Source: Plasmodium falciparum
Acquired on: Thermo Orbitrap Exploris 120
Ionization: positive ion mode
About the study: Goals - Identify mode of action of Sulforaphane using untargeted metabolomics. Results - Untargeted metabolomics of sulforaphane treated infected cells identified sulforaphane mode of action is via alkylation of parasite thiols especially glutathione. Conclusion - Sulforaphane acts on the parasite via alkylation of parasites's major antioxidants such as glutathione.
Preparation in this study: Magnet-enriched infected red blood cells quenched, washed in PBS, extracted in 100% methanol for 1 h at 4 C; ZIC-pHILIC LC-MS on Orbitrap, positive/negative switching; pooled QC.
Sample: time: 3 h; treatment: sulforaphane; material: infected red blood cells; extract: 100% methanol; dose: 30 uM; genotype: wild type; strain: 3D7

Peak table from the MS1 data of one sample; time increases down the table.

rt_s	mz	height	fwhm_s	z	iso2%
183	734.613	8.4e5	15	-	-
183	739.687	8.1e5	8	-	-
183	429.377	6.2e5	15	-	-
183	744.356	5.9e5	15	-	-
184	627.798	1.4e6	6	-	-
184	728.559	1.2e6	55	-	-
184	627.698	8.4e5	9	-	-
184	754.571	8.2e5	15	-	-
184	672.516	8.2e5	8	-	-
184	695.549	8.0e5	7	-	-
184	691.511	8.0e5	73	-	-
184	732.588	7.2e5	53	-	-
184	729.792	6.7e5	4	-	-
184	717.562	5.4e5	9	-	-
185	672.424	1.4e6	6	-	-
185	672.333	1.2e6	6	-	-
185	705.334	1.0e6	8	-	-
185	668.514	7.6e5	6	-	-
186	618.993	1.3e6	7	-	-
186	680.651	1.2e6	7	-	-
186	702.443	9.1e5	11	-	-
186	623.495	8.8e5	15	-	-
186	724.678	7.8e5	8	3	-
186	672.243	7.3e5	5	-	-
187	693.637	1.0e6	14	-	-
187	424.342	6.5e5	23	-	-
187	84.845	5.3e5	13	-	-
188	654.013	1.6e6	6	-	-
188	675.926	1.4e6	6	-	-
188	760.526	1.3e6	37	-	-
188	760.656	1.0e6	15	-	-
188	760.500	9.5e5	23	-	-
188	670.867	9.5e5	11	-	-
188	332.316	8.9e5	24	-	-
189	522.356	1.7e6	24	-	-
189	690.507	1.7e6	97	-	-
189	665.977	9.9e5	7	-	-
189	640.223	8.4e5	5	-	-
189	760.513	8.3e5	8	-	-
189	78.287	7.3e5	47	-	-
189	680.762	6.1e5	4	-	-
189	726.544	5.5e5	7	-	-
189	795.611	5.3e5	7	-	-
189	759.224	4.6e5	12	-	-
190	652.230	1.1e6	5	-	-
190	718.573	1.0e6	117	-	-
190	653.913	9.3e5	4	-	-
190	644.226	8.0e5	4	-	-
190	702.642	7.2e5	7	-	-
191	697.940	7.5e5	7	-	-
191	86.179	4.9e5	20	-	-
192	426.358	2.1e6	24	-	-
192	761.542	1.8e6	7	-	-
192	672.424	1.2e6	4	-	-
192	663.120	1.1e6	11	-	-
192	685.132	9.4e5	7	-	-
192	668.239	8.2e5	13	-	-
192	786.553	6.1e5	17	-	-
193	228.196	2.2e6	22	-	-
193	649.811	1.2e6	9	-	-
193	684.933	8.0e5	9	-	-
193	523.359	5.4e5	10	-	-
193	428.373	2.0e6	25	-	-
193	480.345	1.8e6	23	-	-
193	693.739	1.7e6	5	-	-
193	685.765	1.3e6	4	-	-
193	151.096	1.2e6	12	-	-
193	739.353	1.2e6	6	-	-
193	690.435	1.1e6	6	-	-
193	309.227	1.0e6	21	-	-
193	508.376	9.3e5	19	-	-
193	652.321	7.7e5	5	-	-
193	664.238	5.9e5	5	-	-
193	79.950	4.5e5	7	-	-
194	466.329	2.0e6	18	1	-
194	676.329	1.1e6	11	-	-
194	700.441	9.1e5	6	-	-
194	744.245	8.0e5	9	-	-
194	698.040	6.7e5	4	-	-
194	300.290	6.6e5	21	-	-
194	628.307	6.4e5	8	-	-
194	494.360	6.4e5	13	-	-
194	288.290	6.0e5	7	-	-
194	718.594	5.9e5	47	-	-
194	767.579	4.0e5	53	-	-
195	636.503	9.6e5	8	-	-
195	695.438	9.3e5	8	-	-
195	468.345	6.9e5	5	-	-
195	344.297	6.2e5	16	-	-
195	706.945	4.0e5	7	-	-
195	738.582	3.8e5	9	-	-
196	656.415	1.1e6	16	-	-
196	482.361	1.0e6	17	-	-
196	254.102	8.1e5	13	-	-
196	401.346	7.6e5	13	-	-
196	400.244	6.2e5	15	-	-
196	452.314	6.1e5	6	-	-
196	302.269	5.5e5	10	-	-
197	680.651	9.3e5	6	-	-
197	510.392	7.4e5	20	-	-
197	632.100	7.0e5	5	-	-
197	427.361	5.9e5	15	-	-
197	118.086	4.5e5	7	-	-
197	760.489	3.9e5	8	-	-
198	658.616	1.3e6	5	-	-
198	680.630	1.2e6	3	-	-
198	214.180	6.1e5	12	-	-
198	252.189	5.8e5	9	-	-
199	667.522	1.0e6	11	-	-
199	664.510	8.5e5	9	-	-
199	664.420	7.5e5	18	-	-
199	481.349	7.2e5	18	-	-
199	761.647	6.8e5	6	-	-
199	277.104	6.2e5	8	-	-
199	454.293	4.6e5	11	-	-
200	237.170	1.4e6	7	-	-
200	432.280	1.2e6	6	-	-
200	333.145	1.2e6	5	-	-
200	685.031	9.7e5	6	-	-
201	343.295	1.1e6	6	-	-
201	671.523	8.8e5	6	-	-
201	301.118	7.9e5	7	-	-
201	216.196	6.0e5	11	-	-
201	672.243	5.9e5	7	-	-
201	172.133	5.4e5	13	-	-
201	402.268	4.3e5	9	-	-
202	680.429	2.1e6	3	-	-
202	453.845	1.9e6	25	-	-
202	75.613	1.5e6	8	-	-
202	649.610	1.4e6	3	-	-
202	592.345	1.3e6	5	-	-
202	193.143	1.2e6	4	-	-
202	387.036	1.2e6	5	-	-
202	212.164	1.2e6	6	-	-
202	689.234	1.0e6	12	-	-
202	240.087	8.4e5	5	-	-
202	476.306	7.9e5	12	-	-
203	315.134	1.6e6	7	-	-
203	526.372	1.5e6	4	-	-
203	644.316	1.2e6	4	-	-
203	475.326	1.1e6	5	-	-
203	327.201	1.0e6	4	-	-
203	223.154	9.9e5	5	-	-
203	598.418	9.3e5	4	-	-
203	84.845	5.0e5	20	-	-
203	227.677	1.7e6	5	-	-
203	500.272	1.7e6	4	-	-
203	371.265	1.4e6	5	-	-
203	244.118	1.2e6	5	-	-
203	212.092	1.2e6	16	-	-
203	256.639	1.0e6	4	-	-
203	393.224	9.6e5	3	-	-
203	375.155	8.0e5	5	-	-
203	196.097	7.1e5	6	-	-
203	338.342	5.2e5	27	-	-
203	198.149	5.1e5	4	-	-
203	771.608	4.5e5	28	-	-
204	383.296	1.1e6	5	-	-
204	395.215	8.8e5	4	-	-
204	729.564	5.9e5	15	-	-
204	809.654	4.2e5	34	-	-
204	790.537	3.5e5	6	-	-
205	724.528	2.0e6	100	-	-
205	348.773	1.7e6	12	2	-
205	418.292	6.7e5	4	-	-
205	356.273	6.7e5	8	-	-
205	440.250	6.2e5	6	-	-
205	675.870	4.8e5	13	-	-
207	198.076	7.7e5	18	-	-
207	833.588	4.0e5	14	-	-
207	84.062	3.9e5	18	-	-
207	383.331	3.5e5	5	-	-
208	195.123	1.7e6	30	-	-
208	128.071	5.5e5	37	-	-
208	777.620	5.3e5	8	-	-
208	178.144	5.1e5	21	-	-
208	774.545	3.1e5	15	-	-
209	774.637	6.3e5	12	-	-
209	810.529	4.6e5	21	-	-
209	85.172	2.9e5	45	-	-
210	634.541	1.9e6	51	-	-
210	87.177	1.8e6	41	-	-
210	761.542	1.6e6	10	-	-
210	725.532	8.4e5	20	-	-
210	760.656	7.7e5	9	-	-
210	288.290	5.0e5	20	-	-
210	90.179	4.1e5	55	-	-
210	190.148	3.9e5	7	-	-
210	608.526	3.5e5	5	-	-
210	616.177	3.4e5	14	-	-
210	1004.792	2.9e5	8	-	-
210	663.453	2.3e5	4	-	-
211	660.557	2.3e6	65	-	-
211	186.124	6.5e5	13	-	-
211	758.525	5.9e5	14	-	-
211	166.089	5.2e5	10	-	-
211	745.620	3.0e5	7	-	-
211	1030.804	2.2e5	14	-	-
212	734.613	7.8e5	20	-	-
212	520.509	3.8e5	21	-	-
212	216.196	3.8e5	7	-	-
212	78.505	2.9e5	25	-	-
212	229.182	2.3e5	17	-	-
212	754.569	8.1e5	17	-	-
212	839.633	6.5e5	17	-	-
212	794.590	3.3e5	14	-	-
212	82.281	3.1e5	23	-	-
212	787.530	2.9e5	6	-	-
213	814.558	7.1e5	20	1	-
213	659.544	6.0e5	6	-	-
213	749.531	4.5e5	22	-	-
213	717.562	4.5e5	32	-	-
213	810.653	2.9e5	6	-	-
214	761.634	1.5e6	40	-	-
214	90.410	7.1e5	32	-	-
214	837.547	7.0e5	20	-	-
214	777.612	6.6e5	9	-	-
214	112.087	6.3e5	49	-	-
214	132.102	2.6e5	7	-	-
215	726.544	4.0e5	36	-	-
216	760.462	4.6e5	13	-	-
216	414.235	4.6e5	34	-	-
216	626.572	3.7e5	5	-	-
216	371.358	3.2e5	7	-	-
217	686.572	1.1e6	66	-	-
217	359.371	8.6e5	7	-	-
217	760.669	7.5e5	9	-	-
217	755.542	5.1e5	29	-	-
217	870.754	4.7e5	11	-	-
217	797.625	4.7e5	68	-	-
217	759.224	4.2e5	18	-	-
217	773.653	3.4e5	18	-	-
217	758.616	3.3e5	15	-	-
217	622.614	3.1e5	12	-	-
217	230.102	2.5e5	12	-	-
218	776.559	1.5e6	106	1	-
218	86.067	1.2e6	130	-	-
218	82.953	1.2e6	83	-	-
218	81.396	1.0e6	34	-	-
218	90.067	8.2e5	12	-	-
218	757.622	8.0e5	44	-	-
218	693.526	8.0e5	34	-	-
218	87.288	7.4e5	32	-	-
218	79.950	6.9e5	24	-	-
218	680.480	5.6e5	10	-	-
218	83.064	5.3e5	100	-	-
218	818.662	5.2e5	15	-	-
218	81.842	4.9e5	63	-	-
218	79.614	4.5e5	63	-	-
218	80.062	3.2e5	14	-	-
219	104.071	8.3e5	103	-	-
219	760.488	5.3e5	14	-	-
219	651.649	3.7e5	7	-	-
219	540.536	3.4e5	9	-	-
219	82.505	2.8e5	26	-	-
220	539.523	4.3e5	40	-	-
221	330.337	5.5e5	62	-	-
221	124.087	3.7e5	24	-	-
221	843.730	3.7e5	10	-	-
221	684.556	2.9e5	16	-	-
221	214.099	2.9e5	14	-	-
221	80.037	2.5e5	9	-	-
222	760.475	4.4e5	18	-	-
222	665.590	4.3e5	16	-	-
222	106.086	2.7e5	26	-	-
222	778.623	2.3e5	16	-	-
222	747.607	1.4e6	100	-	-
222	658.541	8.4e5	30	-	-
222	90.067	7.5e5	12	-	-
222	763.532	4.4e5	38	-	-
223	854.575	4.5e5	28	-	-
223	904.590	4.2e5	12	-	-
223	738.541	3.1e5	18	-	-
223	615.180	2.3e5	5	-	-
225	760.621	2.3e6	25	-	-
225	748.619	9.0e5	22	-	-
225	190.148	3.4e5	19	-	-
225	758.626	3.3e5	36	-	-
225	790.537	2.8e5	16	-	-
225	269.128	2.7e5	14	-	-
225	757.594	2.7e5	15	-	-
225	625.236	2.6e5	11	-	-
225	613.184	2.3e5	6	-	-
226	734.625	9.7e5	58	-	-
226	632.525	6.4e5	36	-	-
226	614.563	5.2e5	23	-	-
226	288.093	2.7e5	7	-	-
226	90.634	2.3e5	7	-	-
226	80.062	2.2e5	7	-	-
227	171.113	2.3e6	77	-	-
228	971.673	3.9e5	42	-	-
228	145.097	3.9e5	7	-	-
228	125.071	2.7e5	8	-	-
229	144.982	1.1e6	67	-	-
229	472.357	5.1e5	49	-	-
229	758.525	4.6e5	17	-	-
229	239.139	3.3e5	31	-	-
230	760.526	1.2e6	38	-	-
230	766.558	3.1e5	9	-	-
230	776.582	3.0e5	6	-	-
231	800.617	1.4e6	95	-	-
231	761.647	8.6e5	24	-	-
232	795.610	3.9e5	25	-	-
232	866.586	2.5e5	8	-	-
233	761.542	1.6e6	39	-	-
233	788.567	1.6e6	14	-	-
233	82.953	1.2e6	6	-	-
233	90.067	7.1e5	12	-	-
233	90.291	4.5e5	57	-	-
233	840.637	3.1e5	7	-	-
233	684.556	3.0e5	9	-	-
233	745.620	2.7e5	14	-	-
233	849.776	2.6e5	9	-	-
233	383.331	3.7e5	32	-	-
233	520.509	2.8e5	14	-	-
233	183.160	2.4e5	6	-	-
234	775.639	4.0e5	16	-	-
234	133.133	3.5e5	27	-	-
235	566.551	4.0e5	31	-	-
236	705.591	1.2e6	8	1	-
236	720.588	1.2e6	78	-	-
236	782.605	4.8e5	18	-	-
236	538.163	3.8e5	23	-	-
236	727.546	2.3e5	6	-	-
237	760.621	1.7e6	10	-	-
237	750.591	1.1e6	95	-	-
237	82.953	1.1e6	11	-	-
237	754.570	1.0e6	26	-	-
237	766.612	2.9e5	8	-	-
237	733.591	2.9e5	73	-	-
237	623.616	2.7e5	6	-	-
238	471.354	2.0e6	43	-	-
238	761.552	1.2e6	20	-	-
238	734.527	1.1e6	98	-	-
238	734.535	5.4e5	52	-	-
238	123.055	3.1e5	14	-	-
238	745.624	2.6e5	8	-	-
239	613.560	2.0e6	52	-	-
239	610.541	1.8e6	67	-	-
239	84.509	8.3e5	15	-	-
239	635.544	8.2e5	51	-	-
239	172.116	3.0e5	6	-	-
239	190.147	2.9e5	16	-	-
239	341.305	2.3e5	13	-	-
240	665.590	6.9e5	14	-	-
240	166.086	5.9e5	8	-	-
240	82.281	2.5e5	18	-	-
240	699.257	2.3e5	10	-	-
241	758.606	1.0e6	67	-	-
241	719.576	6.3e5	46	-	-
241	95.060	6.2e5	82	-	-
241	823.605	3.9e5	7	1	-
241	786.527	3.2e5	22	-	-
241	190.107	2.5e5	10	-	-
242	662.572	2.2e6	69	-	-
242	118.086	1.7e6	83	-	-
242	687.576	5.9e5	53	-	-
242	760.501	5.1e5	37	-	-
242	759.224	3.3e5	50	-	-
242	269.129	2.8e5	7	-	-
242	625.236	2.5e5	13	-	-
242	634.613	2.3e5	7	-	-
243	358.368	2.2e6	64	-	-
243	84.398	9.7e5	28	-	-
243	756.590	5.2e5	10	-	-
243	788.527	2.4e5	9	-	-
244	689.592	5.8e5	13	-	-
244	789.580	4.1e5	22	-	-
244	815.564	3.9e5	17	-	-
244	624.557	3.5e5	11	-	-
244	760.694	3.3e5	16	-	-
244	70.953	2.5e5	53	-	-
244	79.021	1.7e6	9	-	-
244	772.621	1.5e6	107	1	-
244	151.096	8.0e5	21	-	-
244	206.139	3.3e5	34	-	-
245	611.544	8.2e5	48	-	-
245	90.067	6.4e5	7	-	-
245	782.605	4.9e5	5	-	-
245	854.575	4.2e5	15	-	-
245	809.654	3.8e5	22	-	-
245	601.519	3.1e5	5	-	-
245	738.542	2.3e5	26	-	-
246	814.631	2.0e6	104	-	-
246	82.953	1.1e6	24	-	-
246	688.588	1.1e6	58	-	-
246	663.575	9.5e5	58	-	-
246	224.128	6.8e5	93	-	-
246	732.589	6.1e5	9	-	-
246	880.592	5.1e5	47	-	-
246	222.112	4.3e5	43	-	-
246	83.618	2.7e5	51	-	-
247	538.163	3.0e5	13	-	-
247	82.840	2.8e5	59	-	-
247	207.124	2.6e5	9	-	-
247	822.637	2.5e5	12	-	-
247	172.116	2.4e5	5	-	-
247	687.200	2.4e5	10	-	-
247	80.062	2.3e5	5	-	-
247	586.540	2.3e5	13	-	-
